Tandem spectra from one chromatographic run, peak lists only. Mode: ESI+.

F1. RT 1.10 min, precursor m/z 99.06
strong (>30%): 56.965 61.007 70.013 82.029
medium (5-30%): 79.018
weak (<5%): 70.980 71.060 77.020 83.032

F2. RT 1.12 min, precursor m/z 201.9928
strong (>30%): 84.960 130.008
medium (5-30%): 60.987 78.997 97.008 101.950 102.013 113.964 115.007 141.959 161.012 162.950
weak (<5%): 56.965 97.969 99.969 120.024 125.986 137.964 148.018 175.082

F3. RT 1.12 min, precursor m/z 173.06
strong (>30%): 84.960 110.009 132.004
medium (5-30%): 71.952 82.014 102.013 108.899 111.141 113.107 113.941 113.963 128.019 130.966 155.118 156.102
weak (<5%): 70.065 81.998 82.002 85.963 108.893 109.101 111.135 120.024 125.987 129.108 131.951 132.903 150.014

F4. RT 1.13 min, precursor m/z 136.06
strong (>30%): 136.062
medium (5-30%): 56.942 72.937 73.065 74.953 90.948 118.942
weak (<5%): 55.935 56.965 74.068 75.026 89.059 99.935 100.932 104.963 117.945 118.032 119.035

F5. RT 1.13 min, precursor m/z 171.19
strong (>30%): 84.960 88.952
medium (5-30%): 109.959 112.006 115.123 125.986 130.966
weak (<5%): 69.070 71.952 86.096 89.940 98.096 112.978 130.017 154.159

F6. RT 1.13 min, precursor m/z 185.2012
strong (>30%): 84.960
medium (5-30%): 125.986 127.123 185.201
weak (<5%): 99.969

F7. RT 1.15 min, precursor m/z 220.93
strong (>30%): 90.977 130.008
medium (5-30%): 78.997 84.959 148.018 150.982 162.112 203.059
weak (<5%): 102.013 131.011 161.013 175.064

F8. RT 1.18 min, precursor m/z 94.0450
strong (>30%): 62.024 71.029 82.014
medium (5-30%): 53.019 56.965 58.998 63.023 69.032 72.028 78.037 83.014 84.011
weak (<5%): 54.017 67.022 67.054

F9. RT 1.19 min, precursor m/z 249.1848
strong (>30%): 115.123 161.096
medium (5-30%): 84.959 85.028 118.077 160.125 162.099 174.900 186.007 204.018
weak (<5%): 74.060 176.119 190.944 202.895 203.036

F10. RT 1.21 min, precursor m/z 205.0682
strong (>30%): 85.028 205.068
medium (5-30%): 60.081 145.930 149.023 163.940
weak (<5%): 55.935 72.080 73.945 86.032 96.961 105.934 113.963 114.971 117.935 128.951 135.945 141.958 144.102 145.050

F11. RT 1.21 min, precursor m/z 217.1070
strong (>30%): 111.044 155.070 173.081 217.105
medium (5-30%): 69.070 70.065 74.060 83.049 84.959 85.028 101.059 116.070 118.086 131.001 174.083 199.096
weak (<5%): 55.054 84.044 89.059 91.054 111.117 129.054 129.070 156.073 175.028 177.007

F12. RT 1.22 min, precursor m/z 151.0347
strong (>30%): 89.007 110.008 111.020 120.025 129.031
medium (5-30%): 56.965 58.997 68.982 69.034 73.065 80.002 82.014 86.993 89.060 93.010 98.012 98.975 102.015 107.018 107.085 110.060 110.975 114.988 119.018 127.033 128.019 132.004 135.101

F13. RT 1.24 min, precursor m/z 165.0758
strong (>30%): 69.034 83.049
medium (5-30%): 57.034 61.029 72.937 73.065 74.024 74.953 75.026 81.033 82.014 84.960 85.028 99.044 111.044 118.943 124.956 129.054 142.967 147.065 165.076
weak (<5%): 59.049 71.049 73.028 87.044 88.952 90.948 149.027

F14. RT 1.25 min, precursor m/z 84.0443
strong (>30%): 84.044
medium (5-30%): 56.050
weak (<5%): 56.965 63.023

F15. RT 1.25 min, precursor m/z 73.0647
strong (>30%): 56.050 73.065
medium (5-30%): 55.054 56.342 66.014 70.408 71.127 71.303

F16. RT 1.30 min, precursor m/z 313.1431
strong (>30%): 91.054 118.086 149.023
medium (5-30%): 196.097
weak (<5%): 92.057 104.107 144.102 184.064

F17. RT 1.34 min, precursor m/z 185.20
strong (>30%): 104.107 185.201
medium (5-30%): 105.110
weak (<5%): 69.034 86.096

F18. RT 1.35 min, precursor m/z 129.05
strong (>30%): 84.044 84.081
medium (5-30%): 69.034 83.049 85.028
weak (<5%): 55.055 57.034 70.065 71.049 83.060 83.086 111.044

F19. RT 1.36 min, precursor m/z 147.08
strong (>30%): 84.044 130.050
medium (5-30%): 102.055
weak (<5%): 69.034 85.028

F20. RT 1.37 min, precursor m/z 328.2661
strong (>30%): 144.102 184.064
medium (5-30%): 75.026 84.044 98.984 104.107 130.050 132.102 145.106 146.081 148.060 183.982 232.001 268.024
weak (<5%): 115.955 117.073 171.982 173.961 192.047 249.029

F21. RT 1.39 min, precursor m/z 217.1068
strong (>30%): 111.044 155.070 173.081 217.106
medium (5-30%): 55.054 69.033 69.070 72.081 83.049 85.028 101.059 104.107 111.117 116.070 199.096
weak (<5%): 89.060 97.028 118.086 122.019 125.023 129.055 129.070 131.001 156.073 174.084 184.062

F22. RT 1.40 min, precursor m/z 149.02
strong (>30%): 84.044
medium (5-30%): 85.048 102.055 130.050 149.023
weak (<5%): 56.050 59.049 73.065 103.058 131.054

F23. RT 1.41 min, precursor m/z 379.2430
strong (>30%): 144.102 236.149
medium (5-30%): 69.034 85.028 104.107 147.065 184.063 192.047 237.152 244.135
weak (<5%): 83.049 111.044 129.054 165.075 202.059

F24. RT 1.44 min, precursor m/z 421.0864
strong (>30%): 104.107 184.064 236.148 237.151
weak (<5%): 57.020 75.026 105.110 171.849 238.156 373.331

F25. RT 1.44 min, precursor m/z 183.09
strong (>30%): 69.033 104.107
medium (5-30%): 83.049
weak (<5%): 85.028 86.096 99.044 111.044 129.054 147.065

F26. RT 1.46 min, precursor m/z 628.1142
strong (>30%): 104.107 184.064 199.977 243.054 254.008 312.013 322.034
medium (5-30%): 173.961 205.987 237.005 255.017 297.026

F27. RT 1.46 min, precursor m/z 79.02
strong (>30%): 63.998 79.021
medium (5-30%): 61.011
weak (<5%): 62.019 62.990

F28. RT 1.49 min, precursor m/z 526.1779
strong (>30%): 69.033 184.064
medium (5-30%): 83.049 85.028 99.044 104.107 129.055 147.065 165.076
weak (<5%): 57.034 97.028 111.044 127.039 183.086 185.066 200.018 310.774 379.327 404.920

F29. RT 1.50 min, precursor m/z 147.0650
strong (>30%): 84.044 130.050
medium (5-30%): 69.033 102.055 147.065
weak (<5%): 83.049 85.028 87.044

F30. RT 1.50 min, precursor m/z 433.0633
strong (>30%): 237.005 255.016 297.026
medium (5-30%): 98.984 104.107 132.958 169.965 173.962 184.064 199.977 236.151 243.055 309.026 312.013 313.018 322.033 325.020 415.053
weak (<5%): 114.948 157.966 193.040 200.982 205.986 230.047 238.008 244.049 254.007 323.036

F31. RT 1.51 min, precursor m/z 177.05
strong (>30%): 84.044 130.050 130.086 149.023
medium (5-30%): 85.048 96.961 117.935 128.951 131.002 131.034 131.053 150.027 157.044
weak (<5%): 75.026 85.028 111.020 113.964 114.971 118.032 126.025 131.090 132.065 135.946 141.959 148.039 159.065

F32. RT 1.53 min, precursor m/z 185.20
strong (>30%): 104.107 185.201
medium (5-30%): 105.110
weak (<5%): 86.096 99.969

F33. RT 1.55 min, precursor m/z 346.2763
strong (>30%): 75.026 286.219
medium (5-30%): 93.037 117.073 184.064 242.230 287.222 304.230
weak (<5%): 230.212

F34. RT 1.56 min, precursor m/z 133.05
strong (>30%): 86.096
medium (5-30%): 69.034 87.100
weak (<5%): 55.018 56.965 57.034 58.065 69.070 71.012 72.937 73.028 74.024 85.028 87.044 88.039 113.964 115.964 117.959

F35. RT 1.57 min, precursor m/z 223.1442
strong (>30%): 149.023
medium (5-30%): 95.013 130.086 150.027 152.070 166.086 177.054 192.102 223.144
weak (<5%): 84.081 104.107 141.958 176.128

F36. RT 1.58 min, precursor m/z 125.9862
strong (>30%): 69.033 81.033 81.070 84.960 97.028 109.028 109.101
medium (5-30%): 55.018 56.965 67.054 67.935 71.049 79.054 80.992 82.065 83.049 85.028 85.064 85.945 89.940 99.003 99.043 107.085 107.950 108.961 109.065
weak (<5%): 84.938 98.032

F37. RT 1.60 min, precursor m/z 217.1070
strong (>30%): 111.044 155.070 173.081 217.106
medium (5-30%): 55.054 69.070 83.049 101.060 104.107 111.116 156.074 174.084 199.096
weak (<5%): 67.054 69.033 72.080 83.085 89.059 102.055 112.047 125.023 127.075 129.054 129.069 129.980 131.001 147.990 177.007

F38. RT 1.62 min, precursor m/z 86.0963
strong (>30%): 69.033 86.096
medium (5-30%): 59.049 62.078 69.070

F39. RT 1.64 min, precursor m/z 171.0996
strong (>30%): 128.070
medium (5-30%): 67.054 82.065 109.101 113.940 127.015 130.966 132.003 155.070
weak (<5%): 85.028 86.096 95.085 111.020 111.044 113.963 118.010 120.025 126.972 131.950

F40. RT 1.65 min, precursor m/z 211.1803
strong (>30%): 83.049 105.033 129.138 149.060 211.180
medium (5-30%): 153.074 154.122
weak (<5%): 55.054 74.965 85.028 89.059 95.085 129.033 142.038 180.138

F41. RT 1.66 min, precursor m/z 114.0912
strong (>30%): 114.091
medium (5-30%): 58.065 69.070 72.937 74.060 79.054 96.081 98.096
weak (<5%): 55.018 57.034 67.054 68.049 72.081 73.065 81.069 86.096 97.065

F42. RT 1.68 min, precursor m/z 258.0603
strong (>30%): 180.029
medium (5-30%): 104.139 111.119 113.856 126.971 129.980 147.990 152.033 157.007 177.862 193.974 196.023 215.911 231.964

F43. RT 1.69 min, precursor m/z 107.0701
strong (>30%): 56.965 79.054 91.054 105.070
medium (5-30%): 74.060 93.057

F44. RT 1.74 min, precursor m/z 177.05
strong (>30%): 149.023
medium (5-30%): 84.044 96.961 113.964 117.935 128.951 130.050 130.086 150.026
weak (<5%): 55.935 70.958 84.959 85.028 89.940 107.950 114.971 118.032 135.945 141.958 158.961 160.076

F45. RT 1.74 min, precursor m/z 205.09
strong (>30%): 145.930 149.023 163.940
medium (5-30%): 55.934 57.070 73.945 96.961 105.935 113.964 128.951 135.945 138.055 141.958
weak (<5%): 73.028 85.028 87.044 101.964 114.055 114.972 117.935 126.055 128.070 144.065 145.955 146.045 160.060 164.030 186.956

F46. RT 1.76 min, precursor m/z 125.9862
strong (>30%): 79.054 81.070 84.960 109.028 109.065 109.101
medium (5-30%): 56.965 57.034 67.054 67.935 69.033 71.049 80.993 81.033 82.065 83.049 85.065 85.945 85.984 86.026 89.940 97.028 97.065 99.080 108.044 108.961 111.021 113.963

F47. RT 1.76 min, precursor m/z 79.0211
strong (>30%): 63.998 79.021
medium (5-30%): 56.965 61.011
weak (<5%): 62.019 77.038

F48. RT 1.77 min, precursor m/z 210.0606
strong (>30%): 111.007 129.018 139.002
medium (5-30%): 68.997 85.028 95.013 105.033 123.044 129.139 147.029 147.044 149.059 152.071 154.086 157.013 164.107 165.055
weak (<5%): 83.049 95.049 115.123 130.021 154.122 187.916 190.987 191.934 192.102 194.940

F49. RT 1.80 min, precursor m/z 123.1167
strong (>30%): 56.965 61.007 70.013 79.018 95.049
medium (5-30%): 79.054 81.070 95.085 96.044 123.117
weak (<5%): 64.927 67.054 69.033 77.020 86.025 88.023 104.034 105.070

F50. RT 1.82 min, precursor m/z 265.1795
strong (>30%): 136.931 154.941 177.091
medium (5-30%): 120.149 128.054 168.029 170.178 177.958 182.045 183.923 199.768

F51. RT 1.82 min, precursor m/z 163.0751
strong (>30%): 84.960 89.060 105.033 121.065 145.065 163.075
medium (5-30%): 55.054 57.070 61.028 69.033 73.028 85.028 97.028 100.957 100.967 101.964 116.963 117.070 119.975
weak (<5%): 55.934 72.937 75.026 98.961 99.044 99.969 107.070 127.039 127.974

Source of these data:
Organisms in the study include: Bacteria, Fungi
MS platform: Q Exactive Plus
Run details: method: reverse phase LC-MS/MS, Q Exactive Plus; material: surface swab extract (ethanol) of wetted wood coupon; extract: ethanol swab extract
Title: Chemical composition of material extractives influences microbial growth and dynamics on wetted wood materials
